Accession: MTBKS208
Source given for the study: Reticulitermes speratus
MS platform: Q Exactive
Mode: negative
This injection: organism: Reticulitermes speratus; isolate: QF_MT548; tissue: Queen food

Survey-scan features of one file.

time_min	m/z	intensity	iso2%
32.06	350.8599	9.0e3	-
32.18	686.4819	1.4e4	-
32.21	747.5713	5.0e4	-
32.28	621.4106	1.3e4	64
32.39	738.5133	5.3e4	-
32.42	553.4878	1.7e4	-
32.48	860.5125	1.7e4	-
32.48	844.5373	1.1e4	-
32.50	554.4858	9.0e3	-
32.60	488.8119	1.9e4	-
32.60	336.8606	1.9e4	-
32.66	772.4592	1.4e4	-
32.66	756.4850	1.3e4	-
32.73	643.5229	4.9e4	6
32.76	929.5437	1.2e4	-
32.76	489.2866	1.1e4	-
32.76	945.5166	9.5e3	-
32.82	553.4878	1.9e4	-
32.82	422.8310	1.1e4	-
32.96	533.7776	8.0e4	-
32.96	463.7709	7.9e4	-
32.96	367.9086	7.6e4	-
32.96	479.7449	7.0e4	-
32.96	399.8568	6.9e4	-
32.96	432.8231	5.2e4	-
32.96	232.9319	4.6e4	-
32.96	586.7460	4.5e4	-
32.96	366.9074	4.2e4	-
32.96	451.8707	3.7e4	-
32.96	458.8606	3.4e4	-
32.96	412.8547	3.1e4	-
32.96	428.8282	2.9e4	-
32.96	388.8788	2.7e4	-
32.96	484.8366	2.3e4	-
32.96	229.9380	2.3e4	-
32.96	593.7635	2.2e4	-
32.96	584.7729	1.7e4	-
32.96	229.8750	1.6e4	-
32.96	535.8327	1.6e4	-
32.96	500.8090	1.4e4	-
32.96	568.7984	1.4e4	-
32.96	483.8195	1.3e4	-
32.96	249.1506	1.3e4	-
32.96	526.8480	1.2e4	-
32.96	551.8067	1.1e4	-
32.96	664.7500	1.0e4	-
32.96	241.9473	1.0e4	-
32.96	543.8039	1.0e4	-
32.96	353.8979	8.5e3	-
32.96	384.8621	8.3e3	-
33.04	772.4595	3.2e4	-
33.07	870.5545	1.4e4	-
33.10	366.9076	8.4e4	-
33.10	436.8177	7.5e4	-
33.10	432.8230	7.0e4	-
33.10	553.7456	7.0e4	-
33.10	420.8435	7.0e4	-
33.10	607.7788	6.5e4	-
33.10	416.8490	5.2e4	-
33.10	350.8600	4.3e4	-
33.10	239.9502	3.2e4	-
33.10	505.8059	3.2e4	-
33.10	504.8057	2.8e4	-
33.10	428.8284	2.7e4	-
33.10	363.8781	2.6e4	-
33.10	518.2398	2.4e4	-
33.10	591.7636	2.4e4	-
33.10	342.0094	2.3e4	-
33.10	351.8699	2.0e4	-
33.10	309.8581	2.0e4	-
33.10	281.9515	2.0e4	-
33.10	450.8697	1.7e4	-
33.10	484.8364	1.7e4	-
33.10	488.8307	1.7e4	-
33.10	306.8609	1.7e4	-
33.10	434.8954	1.6e4	-
33.10	401.8552	1.6e4	-
33.10	356.8325	1.5e4	-
33.10	273.8944	1.5e4	-
33.10	316.8957	1.5e4	-
33.10	572.7934	1.4e4	-
33.10	384.8838	1.3e4	-
33.10	317.8927	1.3e4	-
33.10	371.0059	1.2e4	-
33.10	446.8394	1.2e4	-
33.10	435.8964	1.2e4	-
33.10	227.8950	9.8e3	-
33.10	400.8584	8.6e3	-
33.10	543.7679	8.5e3	-
33.13	525.8112	9.7e4	-
33.13	623.7534	7.3e4	-
33.13	568.7757	7.1e4	-
33.13	504.7819	5.9e4	-
33.13	650.7374	3.0e4	-
33.13	861.5557	2.7e4	-
33.13	335.8638	2.4e4	-
33.13	679.7197	2.2e4	-
33.13	336.8600	2.1e4	-
33.13	596.7611	1.7e4	-
33.13	349.8701	1.6e4	-
33.13	338.8603	1.5e4	-
33.13	886.5272	1.5e4	-
33.13	304.9100	1.2e4	-
33.13	572.7715	8.7e3	-
33.21	790.5663	3.0e4	-
33.33	465.3591	2.5e4	-
33.33	481.3333	2.4e4	-
33.39	521.8167	1.2e4	-
33.39	547.7336	9.8e3	-
33.39	360.8831	8.6e3	-
33.42	529.8059	9.4e4	-
33.42	535.7958	8.7e4	77
33.42	553.7460	7.7e4	-
33.42	568.7755	7.4e4	-
33.42	348.8614	6.8e4	-
33.42	525.8113	6.5e4	-
33.42	390.8726	6.4e4	-
33.42	504.7822	6.0e4	-
33.42	660.7140	5.8e4	-
33.42	623.7533	5.6e4	-
33.42	607.7787	5.5e4	-
33.42	595.7577	5.5e4	-
33.42	366.9077	5.0e4	-
33.42	436.8176	5.0e4	-
33.42	533.7780	4.8e4	-
33.42	549.7516	4.5e4	-
33.42	537.7719	4.3e4	-
33.42	586.7461	4.1e4	-
33.42	656.7187	4.1e4	-
33.42	714.5130	3.8e4	-
33.42	432.8230	3.6e4	-
33.42	463.7709	3.5e4	-
33.42	350.8600	3.4e4	-
33.42	570.7710	3.4e4	-
33.42	515.7900	3.2e4	-
33.42	582.7512	3.2e4	-
33.42	652.7363	3.1e4	-
33.42	621.7344	2.8e4	-
33.42	479.7453	2.8e4	-
33.42	668.7119	2.6e4	-
33.42	483.8362	2.5e4	-
33.42	617.7402	2.4e4	-
33.42	636.7637	2.4e4	-
33.42	505.8061	2.3e4	-
33.42	441.7889	2.3e4	-
33.42	637.7085	2.2e4	-
33.42	566.7773	2.2e4	-
33.42	654.7312	2.1e4	-
33.42	395.7830	2.1e4	-
33.42	494.7951	2.1e4	-
33.42	551.7507	2.0e4	-
33.42	543.7854	2.0e4	-
33.42	527.8107	1.8e4	-
33.42	520.7797	1.6e4	-
33.42	504.7644	1.6e4	-
33.42	670.7092	1.6e4	-
33.42	351.8697	1.6e4	-
33.42	613.7678	1.6e4	-
33.42	617.7161	1.6e4	-
33.42	413.7939	1.5e4	-
33.42	349.8700	1.4e4	-
33.42	615.7175	1.4e4	-
33.42	325.9083	1.4e4	-
33.42	525.8468	1.3e4	-
33.42	593.7637	1.3e4	-
33.42	605.7835	1.3e4	-
33.42	455.8049	1.3e4	-
33.42	434.8218	1.2e4	-
33.42	736.6977	1.1e4	-
33.42	450.8691	1.1e4	-
33.42	348.8720	9.5e3	-
33.46	242.9395	9.0e3	-
33.50	912.5434	5.0e4	28
33.50	896.5693	3.4e4	-
33.50	980.5321	1.8e4	-
33.50	996.5041	9.5e3	-
33.50	239.0607	8.3e3	-
33.53	658.7185	1.4e4	-
33.62	790.5669	1.5e4	-
33.73	702.5132	6.2e4	13
33.73	798.4752	1.6e4	-
33.73	782.5014	1.3e4	-
33.73	614.8307	9.0e3	-
33.73	707.7524	8.2e3	-
33.76	773.5872	7.4e4	14
33.76	552.8618	1.9e4	-
33.76	462.8810	1.9e4	-
33.76	623.7898	1.4e4	-
33.76	857.5477	1.3e4	-
33.76	406.8568	9.7e3	-
33.76	685.7618	9.3e3	-
33.76	670.7714	8.7e3	-
33.79	469.7843	4.6e4	-
33.79	557.8373	2.9e4	-
33.79	764.5295	1.6e4	-
33.79	463.3148	9.4e3	-
33.79	441.8187	8.3e3	-
33.91	602.7823	1.5e4	-
33.91	816.5823	1.1e4	-
33.91	400.8382	1.0e4	-
33.91	486.8728	9.2e3	-
33.91	720.7865	9.1e3	-
33.91	438.8040	8.5e3	-
33.97	286.8551	8.8e3	-
34.05	892.4781	5.9e4	-
34.05	908.4520	3.5e4	-
34.05	876.5044	2.8e4	-
34.05	976.4401	2.3e4	-
34.05	960.4670	1.6e4	-
34.10	348.8612	6.3e4	-
34.10	660.7137	5.3e4	-
34.10	366.9077	4.5e4	-
34.10	580.4989	4.2e4	-
34.10	416.8490	3.0e4	-
34.10	434.8955	1.0e4	-
34.10	300.9210	8.3e3	-
34.13	537.7958	8.4e4	-
34.13	549.7513	5.3e4	-
34.13	586.7452	5.2e4	-
34.13	436.8177	5.1e4	-
34.13	390.8729	5.1e4	-
34.13	420.8434	4.8e4	-
34.13	257.9204	3.1e4	-
34.13	432.8232	2.8e4	-
34.13	505.8058	2.3e4	-
34.13	605.7835	2.1e4	-
34.13	338.8605	1.7e4	-
34.13	484.8373	1.6e4	-
34.13	702.5129	1.5e4	-
34.13	414.8635	1.3e4	-
34.13	551.7843	1.0e4	-
34.13	551.8068	9.9e3	-
34.13	412.8545	9.1e3	-
34.13	348.8721	9.0e3	-
34.13	393.1743	8.8e3	-
34.21	640.6292	1.1e4	-
34.24	668.7724	1.9e4	-
34.24	502.8461	1.6e4	-
34.24	736.7602	1.2e4	-
34.24	617.7743	1.2e4	-
34.24	397.8369	1.0e4	-
34.24	570.8346	8.3e3	-
34.27	669.5387	3.0e4	-
34.27	670.7714	9.6e3	-
34.30	584.8099	3.7e4	-
34.30	568.8358	3.0e4	-
34.30	752.7352	1.3e4	-
34.30	636.8238	1.2e4	-
34.30	530.8684	1.0e4	-
34.30	662.7545	9.4e3	-
34.30	548.7700	9.1e3	-
34.33	804.5817	7.4e4	-
34.33	652.7980	2.1e4	-
34.33	770.5841	1.9e4	-
34.33	888.5454	1.3e4	-
34.33	586.8084	1.2e4	-
34.33	534.7946	1.2e4	-
34.33	631.5199	1.0e4	-
34.35	506.7920	1.0e4	-
34.38	335.8638	1.1e4	-
34.41	416.8492	9.3e4	-
34.41	387.8774	9.1e4	-
34.41	285.9101	8.5e4	-
34.41	232.9321	8.5e4	-
34.41	420.8435	8.1e4	-
34.41	239.9502	7.2e4	-
34.41	367.9088	5.7e4	-
34.41	252.9173	5.6e4	-
34.41	225.8980	5.1e4	-
34.41	266.9697	5.0e4	-
34.41	307.8576	4.9e4	-
34.41	504.8052	4.6e4	-
34.41	323.9988	4.2e4	-
34.41	309.8580	4.1e4	-
34.41	570.7714	3.9e4	-
34.41	264.0315	3.6e4	-
34.41	221.9475	3.1e4	-
34.41	229.9380	3.1e4	-
34.41	484.8369	3.1e4	-
34.41	521.8176	2.6e4	-
34.41	327.9575	2.5e4	-
34.41	384.0568	2.5e4	-
34.41	596.7618	2.3e4	-
34.41	636.7630	2.3e4	-
34.41	434.8955	2.3e4	-
34.41	241.9473	2.3e4	-
34.41	412.8554	2.3e4	-
34.41	359.9759	2.2e4	-
34.41	428.8284	2.2e4	-
34.41	450.8697	2.1e4	-
34.41	518.2399	1.9e4	-
34.41	227.8951	1.9e4	-
34.41	446.8396	1.8e4	-
34.41	520.7801	1.8e4	-
34.41	229.8750	1.7e4	-
34.41	338.8608	1.4e4	-
34.41	588.7679	1.4e4	-
34.41	514.7998	1.2e4	-
34.41	526.8482	1.2e4	-
34.41	435.8964	1.2e4	-
34.41	275.8810	1.1e4	-
34.41	438.8168	1.1e4	-
34.41	664.7528	9.6e3	-
34.41	736.6960	9.4e3	-
34.41	328.9860	8.9e3	-
34.41	519.8584	8.2e3	-
34.44	778.5663	1.1e4	-
34.47	304.9097	8.6e3	-
34.50	242.9397	1.1e4	-
34.53	354.8543	1.1e4	-
34.56	226.9669	3.0e4	-
34.60	863.5713	1.2e4	-
34.60	684.7466	1.1e4	-
34.60	501.8653	9.5e3	-
34.66	479.3750	5.4e4	-
34.66	495.3492	4.8e4	-
34.66	775.6034	2.0e4	-
34.66	563.3369	1.3e4	-
34.66	579.3110	8.4e3	-
34.69	872.5695	7.8e4	15
34.69	956.5308	3.2e4	-
34.69	972.5050	1.8e4	-
34.69	821.5722	1.5e4	-
34.69	690.5134	1.1e4	-
34.69	1040.4938	1.0e4	-
34.69	523.3345	8.9e3	-
34.72	390.8727	8.3e4	-
34.72	428.8288	1.4e4	-
34.72	794.5535	1.4e4	-
34.72	940.5565	1.0e4	-
34.82	348.8614	8.4e4	-
34.82	509.8005	6.3e4	-
34.82	436.8174	4.8e4	-
34.82	420.8434	4.8e4	-
34.82	366.9077	4.7e4	-
34.82	504.7825	3.3e4	-
34.82	432.8231	3.3e4	-
34.82	232.9321	3.3e4	-
34.82	416.8491	2.4e4	-
34.82	350.8600	2.4e4	-
34.82	363.8781	1.7e4	-
34.82	309.8582	1.5e4	-
34.82	351.8704	1.1e4	-
34.82	306.8608	1.0e4	-
34.82	316.8955	8.9e3	-
34.91	716.5288	2.6e4	-
35.03	582.5144	4.1e4	-
35.03	690.5131	1.1e4	-
35.07	898.5849	9.0e4	19
35.07	982.5471	5.0e4	-
35.07	998.5206	2.5e4	-
35.07	847.5871	2.1e4	-
35.07	966.5722	2.1e4	-
35.07	1066.5077	1.8e4	-
35.07	1050.5365	1.1e4	-
35.07	820.5697	1.1e4	-
35.10	671.5533	1.2e4	-
35.16	529.8050	6.2e4	-
35.16	512.7987	6.1e4	-
35.16	509.8021	4.1e4	-
35.16	366.9077	3.1e4	-
35.16	390.8729	2.6e4	-
35.16	348.8613	2.4e4	-
35.16	350.8601	1.6e4	-
35.16	484.8368	1.2e4	-
35.16	348.8724	8.4e3	-
35.23	885.4563	9.0e3	-
35.26	800.4908	7.7e4	-
35.26	784.5166	5.9e4	-
35.26	868.4785	2.9e4	-
35.36	506.7918	1.0e4	-
35.39	818.5983	2.4e4	-
35.39	552.8620	1.8e4	-
35.39	684.7458	1.2e4	-
35.39	469.8438	9.4e3	-
35.42	752.7345	8.2e3	-
35.42	474.8429	8.1e3	-
35.54	805.5399	9.9e3	-
35.54	843.4960	9.8e3	-
35.54	962.4826	9.0e3	-
35.57	894.4942	3.4e4	27
35.57	910.4677	2.6e4	-
35.57	878.5195	1.3e4	-
35.57	978.4559	1.2e4	-
35.67	581.5303	5.8e4	-
35.70	766.5446	1.2e4	-
35.74	352.8557	8.7e4	-
35.74	366.9077	2.2e4	-
35.81	801.6178	1.1e4	-
35.87	420.8432	7.9e4	-
35.87	348.8615	7.4e4	-
35.87	390.8726	7.4e4	-
35.87	366.9077	5.8e4	-
35.87	367.9088	5.4e4	-
35.87	436.8177	5.4e4	-
35.87	416.8485	4.0e4	-
35.87	432.8232	3.8e4	-
35.87	504.8052	3.6e4	-
35.87	810.5329	2.9e4	-
35.87	425.4029	2.7e4	-
